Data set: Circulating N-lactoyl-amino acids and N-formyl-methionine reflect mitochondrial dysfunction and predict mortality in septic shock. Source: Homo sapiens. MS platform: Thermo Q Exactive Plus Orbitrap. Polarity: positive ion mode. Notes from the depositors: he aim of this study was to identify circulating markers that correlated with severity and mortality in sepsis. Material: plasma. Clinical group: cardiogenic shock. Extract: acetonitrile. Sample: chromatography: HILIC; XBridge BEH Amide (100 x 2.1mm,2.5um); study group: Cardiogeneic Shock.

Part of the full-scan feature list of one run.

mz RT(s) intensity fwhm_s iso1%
453.117 293 1.7e6 6 17
119.084 293 6.7e5 8 -
149.100 293 5.9e5 6 14
155.082 293 4.0e5 5 -
217.118 293 3.9e5 6 -
88.076 293 3.9e5 11 -
254.106 293 3.2e5 5 -
118.093 293 2.5e5 7 -
118.095 293 2.3e5 8 -
975.158 293 2.1e5 4 -
850.142 293 1.7e5 4 -
161.094 293 1.7e5 5 -
162.050 293 1.5e5 8 -
73.078 293 1.3e5 6 -
307.096 293 1.3e5 7 -
170.092 293 1.2e5 8 -
222.080 293 1.1e5 5 -
237.087 293 1.1e5 11 -
113.060 293 8.9e4 14 -
211.144 293 8.3e4 5 -
137.027 294 1.1e6 5 -
773.077 294 1.0e6 6 -
158.081 294 9.2e5 5 -
108.011 294 7.7e5 6 -
167.049 294 7.5e5 6 -
130.050 294 7.0e5 6 -
493.130 294 6.6e5 5 -
120.102 294 6.4e5 5 -
104.082 294 5.7e5 6 -
127.021 294 5.2e5 6 -
373.160 294 3.9e5 7 21
196.072 294 3.9e5 5 -
775.073 294 2.9e5 5 -
504.265 294 2.8e5 7 -
188.128 294 2.5e5 5 -
176.092 294 2.4e5 4 -
98.035 294 2.1e5 11 -
127.019 294 2.1e5 6 -
115.061 294 2.0e5 7 -
99.067 294 1.3e5 8 -
169.061 294 1.2e5 12 -
315.127 294 1.2e5 8 -
477.213 294 1.0e5 13 -
148.061 294 8.0e4 9 -
115.050 294 7.8e4 13 -
305.124 294 7.5e4 7 -
431.181 294 7.5e4 9 -
251.037 295 1.3e6 6 -
523.047 295 1.0e6 6 -
398.033 295 9.5e5 7 -
85.028 295 7.3e5 5 -
294.154 295 6.0e5 6 -
696.365 295 4.4e5 5 -
143.049 295 3.8e5 6 -
273.018 295 2.9e5 14 -
300.175 295 2.2e5 5 -
795.059 295 2.2e5 6 -
126.019 297 6.2e5 11 -
316.136 297 4.9e5 10 -
460.239 297 4.7e5 7 -
104.069 297 3.8e5 5 -
125.071 297 2.4e5 7 -
163.978 297 1.7e5 5 -
400.029 297 1.2e5 5 -
465.194 297 1.0e5 8 -
431.166 298 9.9e5 5 25
420.015 298 3.3e5 9 -
180.102 298 2.7e5 6 -
691.346 298 2.0e5 5 -
126.091 298 1.8e5 14 -
105.068 298 1.7e5 5 -
322.157 298 1.6e5 8 -
167.031 299 1.1e6 5 -
102.091 299 6.6e5 8 -
242.079 299 6.4e5 5 -
416.212 299 5.6e5 6 -
229.124 299 5.1e5 6 -
100.112 299 4.5e5 8 -
347.217 299 3.6e5 5 -
185.960 299 3.0e5 9 -
421.168 299 2.9e5 7 -
497.081 299 2.8e5 7 -
321.202 299 2.7e5 4 -
350.049 299 2.3e5 6 -
202.144 299 2.2e5 11 -
441.997 299 2.0e5 7 -
136.022 299 1.9e5 42 -
169.986 300 1.8e6 8 -
146.081 300 8.2e5 9 -
613.267 300 7.2e5 5 -
277.158 300 5.3e5 6 -
196.023 300 4.6e5 8 -
372.066 300 3.8e5 6 -
143.118 300 2.4e5 13 -
629.241 300 2.2e5 5 -
463.979 300 2.2e5 6 -
519.063 300 1.9e5 5 -
208.138 300 1.2e5 5 -
97.040 300 8.2e4 39 -
163.048 301 9.2e5 5 -
188.176 301 7.9e5 12 -
251.136 301 5.9e5 6 -
230.152 301 5.0e5 5 -
316.983 301 2.8e5 7 -
295.000 301 2.2e5 8 -
160.037 301 1.8e5 7 -
254.111 301 1.7e5 6 -
175.108 302 1.5e6 6 -
84.081 302 1.4e6 8 -
233.063 302 1.2e6 6 -
200.035 302 8.1e5 5 -
231.134 302 7.8e5 5 -
195.074 302 6.7e5 6 -
140.068 302 6.5e5 7 -
227.064 302 5.7e5 5 -
162.112 302 4.1e5 6 -
569.241 302 3.8e5 5 -
167.074 302 3.6e5 8 -
433.236 302 3.3e5 7 -
430.161 302 2.7e5 9 -
220.004 302 2.5e5 7 -
189.087 302 2.4e5 7 -
166.086 302 2.3e5 20 -
396.126 302 1.4e5 14 -
386.124 302 1.3e5 7 -
501.198 302 1.2e5 23 -
158.092 304 1.2e6 6 -
359.124 304 3.5e5 10 -
157.097 304 3.4e5 9 -
150.000 304 3.2e5 8 -
185.092 304 2.8e5 6 -
221.042 304 2.1e5 5 -
359.135 304 2.1e5 7 -
221.025 304 1.9e5 14 -
163.978 304 1.7e5 5 -
643.332 304 1.1e5 10 -
160.108 305 1.1e6 6 -
377.141 305 7.8e5 5 -
145.097 305 6.2e5 7 -
176.128 305 4.4e5 6 -
372.186 305 4.3e5 6 -
177.087 305 3.7e5 7 -
395.156 305 3.7e5 9 -
142.086 305 3.1e5 9 -
251.036 305 2.9e5 5 -
288.084 305 2.9e5 6 -
98.060 305 2.4e5 13 -
355.160 305 2.2e5 5 -
286.101 305 1.7e5 6 -
103.050 305 1.1e5 15 -
572.235 305 7.4e4 12 -
136.076 306 1.3e6 13 -
174.124 306 1.3e6 7 -
165.055 306 1.2e6 12 11
152.071 306 1.1e6 9 10
178.053 306 1.0e6 8 -
418.132 306 8.8e5 7 14
118.123 306 7.7e5 12 -
396.150 306 6.8e5 9 -
221.063 306 5.5e5 15 -
648.335 306 4.3e5 6 -
123.044 306 4.0e5 10 -
174.087 306 3.9e5 21 -
567.277 306 3.5e5 5 -
645.349 306 3.0e5 14 -
501.278 306 2.9e5 3 -
230.113 306 2.8e5 5 -
314.123 306 2.7e5 10 -
520.259 306 2.6e5 5 -
390.105 306 2.5e5 14 -
261.088 306 2.5e5 14 -
136.043 306 2.4e5 5 -
481.281 306 2.3e5 5 -
219.048 306 2.2e5 6 -
227.083 306 2.1e5 16 -
129.055 306 2.0e5 6 -
187.071 306 1.9e5 5 -
459.769 306 1.7e5 5 -
478.088 306 1.5e5 5 -
373.070 306 1.2e5 7 -
407.076 306 1.1e5 14 -
320.197 306 1.0e5 12 -
337.176 306 7.5e4 8 -
117.068 307 1.4e6 8 -
509.163 307 1.0e6 5 26
437.254 307 7.7e5 5 -
391.102 307 7.5e5 16 18
225.047 307 7.3e5 15 -
397.122 307 6.3e5 15 -
504.207 307 6.2e5 6 -
147.076 307 4.5e5 19 -
144.066 307 4.5e5 12 -
243.095 307 2.8e5 5 -
248.059 307 2.7e5 10 -
149.100 307 2.3e5 17 -
160.060 307 2.2e5 10 -
228.975 307 2.1e5 5 -
169.059 307 2.1e5 7 -
170.079 307 2.0e5 6 -
196.082 307 1.8e5 7 -
637.937 307 1.7e5 9 -
175.119 307 1.6e5 9 -
247.059 307 1.1e5 14 -
413.096 307 7.7e4 5 -
142.063 308 1.5e6 5 5
204.087 308 1.3e6 6 -
150.077 308 6.7e5 5 -
457.252 308 5.7e5 5 63
221.113 308 5.6e5 6 -
119.016 308 5.4e5 9 -
161.129 308 4.7e5 21 -
80.948 308 4.7e5 7 -
96.068 308 4.6e5 5 -
186.076 308 4.5e5 6 -
150.058 308 4.3e5 6 -
220.118 308 3.5e5 7 -
126.055 308 3.2e5 7 -
306.048 308 2.4e5 5 -
119.049 308 2.3e5 12 -
84.044 308 2.1e5 21 -
529.142 308 2.0e5 6 -
626.353 308 1.9e5 5 -
82.945 308 1.7e5 9 -
188.071 308 1.6e5 15 -
201.087 308 1.6e5 7 -
179.043 308 1.5e5 8 -
168.066 308 1.4e5 5 -
283.117 308 1.1e5 5 -
519.100 308 9.5e4 9 -
89.035 308 9.4e4 7 -
123.055 309 1.1e6 6 -
415.241 309 1.1e6 5 39
435.238 309 1.0e6 6 38
177.033 309 6.8e5 6 -
133.061 309 6.6e5 5 -
115.050 309 4.7e5 5 -
586.359 309 3.9e5 6 -
554.143 309 3.7e5 5 -
130.050 309 3.6e5 20 -
110.071 309 3.5e5 16 -
331.129 309 3.4e5 7 -
812.448 309 3.2e5 5 -
852.443 309 2.9e5 5 -
165.077 309 2.3e5 7 -
330.118 309 1.8e5 7 -
203.102 309 1.6e5 13 -
288.039 309 1.5e5 5 -
418.156 309 1.4e5 10 -
166.070 309 1.4e5 5 -
133.032 309 1.4e5 9 -
87.044 309 1.3e5 6 -
305.186 309 1.2e5 13 -
403.142 309 1.1e5 14 -
481.217 309 1.1e5 7 -
236.103 309 9.1e4 9 -
393.228 310 1.8e6 5 39
145.050 310 1.5e6 9 9
312.111 310 1.3e6 5 -
161.092 310 1.3e6 6 -
184.133 310 8.5e5 6 -
89.042 310 8.3e5 9 -
172.072 310 7.4e5 8 -
127.039 310 7.3e5 6 -
163.060 310 7.1e5 9 -
768.423 310 6.4e5 5 -
333.115 310 6.1e5 6 -
151.070 310 5.2e5 9 -
238.074 310 4.8e5 7 -
111.055 310 4.6e5 16 -
591.313 310 4.3e5 6 -
102.045 310 3.6e5 8 -
168.096 310 3.3e5 12 -
109.029 310 3.2e5 8 -
203.114 310 3.1e5 7 -
209.083 310 2.9e5 9 -
311.133 310 2.5e5 5 -
328.139 310 2.5e5 5 -
328.160 310 2.3e5 5 -
154.086 310 2.0e5 9 -
175.071 310 2.0e5 6 -
205.097 310 1.8e5 13 -
99.044 310 1.7e5 8 -
178.071 310 1.5e5 9 -
317.098 310 1.4e5 6 -
137.060 310 1.3e5 12 -
386.146 310 1.2e5 7 -
150.086 310 1.1e5 9 -
392.166 310 9.8e4 7 -
115.087 310 9.2e4 14 -
90.091 310 8.8e4 15 -
99.067 310 8.3e4 22 -
203.071 310 7.9e4 8 -
195.122 310 7.8e4 7 -
174.113 312 1.6e6 6 -
413.225 312 1.3e6 5 42
269.074 312 1.2e6 6 11
326.087 312 1.1e6 3 -
162.076 312 1.0e6 15 -
584.343 312 9.9e5 6 32
97.028 312 8.7e5 9 -
373.274 312 6.3e5 6 -
808.418 312 5.0e5 5 -
317.056 312 4.5e5 14 -
248.090 312 4.0e5 5 -
355.263 312 4.0e5 3 -
120.081 312 3.8e5 17 -
357.279 312 3.3e5 8 -
239.106 312 3.2e5 10 -
365.105 312 3.1e5 6 -
114.055 312 3.0e5 16 -
445.160 312 2.8e5 13 -
169.080 312 2.7e5 7 -
273.108 312 2.6e5 5 -
291.118 312 2.5e5 9 -
483.147 312 2.2e5 8 -
390.138 312 2.0e5 10 -
337.142 312 1.8e5 15 -
185.103 312 1.7e5 7 -
429.173 312 1.5e5 5 -
235.071 312 1.4e5 6 -
339.038 312 1.2e5 9 -
664.375 312 1.2e5 5 -
137.079 312 1.2e5 10 -
96.044 312 1.1e5 18 -
135.081 312 9.0e4 18 -
158.081 312 8.3e4 14 -
724.396 313 1.4e6 6 32
589.298 313 1.0e6 7 35
764.391 313 9.2e5 5 35
281.113 313 6.4e5 5 -
254.088 313 4.3e5 7 -
315.082 313 3.3e5 6 -
266.069 313 3.0e5 9 -
88.039 313 2.3e5 14 -
224.059 313 2.0e5 6 -
642.363 313 1.9e5 6 -
180.069 313 1.8e5 14 -
105.068 313 1.6e5 5 -
218.139 313 1.4e5 8 -
258.119 313 1.3e5 7 -
192.069 313 1.3e5 9 -
620.850 313 1.3e5 5 -
165.058 313 1.2e5 5 -
408.180 313 1.0e5 12 -
163.042 313 9.1e4 6 -
76.039 313 9.0e4 6 -
391.212 314 1.6e6 6 36
286.120 314 1.4e6 6 -
132.066 314 1.2e6 7 -
164.092 314 8.2e5 9 -
74.060 314 2.7e5 11 -
285.117 314 1.7e5 5 -
598.336 314 1.6e5 5 -
431.166 314 8.6e4 5 -
343.063 315 1.4e6 5 -
366.116 315 9.0e5 3 -
349.202 315 9.0e5 5 33
283.140 315 6.1e5 5 -
190.107 315 5.8e5 6 -
197.053 315 4.2e5 10 -
208.118 315 3.0e5 6 -
189.123 315 2.7e5 6 -
576.322 315 2.4e5 3 61
307.026 315 2.1e5 5 -
214.119 315 1.4e5 13 -
136.037 315 1.1e5 7 -
199.001 315 1.1e5 13 -
223.081 315 9.8e4 10 -
479.229 315 9.4e4 9 -
128.071 316 1.7e6 6 8
205.118 316 1.4e6 7 8
302.121 316 1.3e6 4 12
240.062 316 1.1e6 5 -
350.154 316 8.2e5 5 -
202.082 316 7.9e5 5 -
318.130 316 6.7e5 5 -
81.045 316 5.9e5 6 -
245.150 316 5.2e5 20 -
229.088 316 4.6e5 4 -
191.103 316 4.1e5 6 -
308.141 316 3.7e5 4 -
271.092 316 3.4e5 5 -
641.299 316 3.2e5 5 -
112.051 316 2.2e5 6 -
623.208 316 2.2e5 5 -
188.092 316 2.2e5 12 -
249.085 316 2.1e5 7 -
554.310 316 2.0e5 4 -
147.113 316 1.9e5 9 -
471.260 316 1.6e5 5 -
258.109 316 1.5e5 5 -
139.050 316 1.4e5 6 -
265.105 316 1.3e5 7 -
136.062 316 1.2e5 10 -
527.075 316 1.2e5 6 -
477.213 316 8.8e4 8 -
133.097 316 8.8e4 13 -
124.039 316 7.9e4 19 -
396.108 317 1.1e6 5 -
245.161 317 9.4e5 6 -
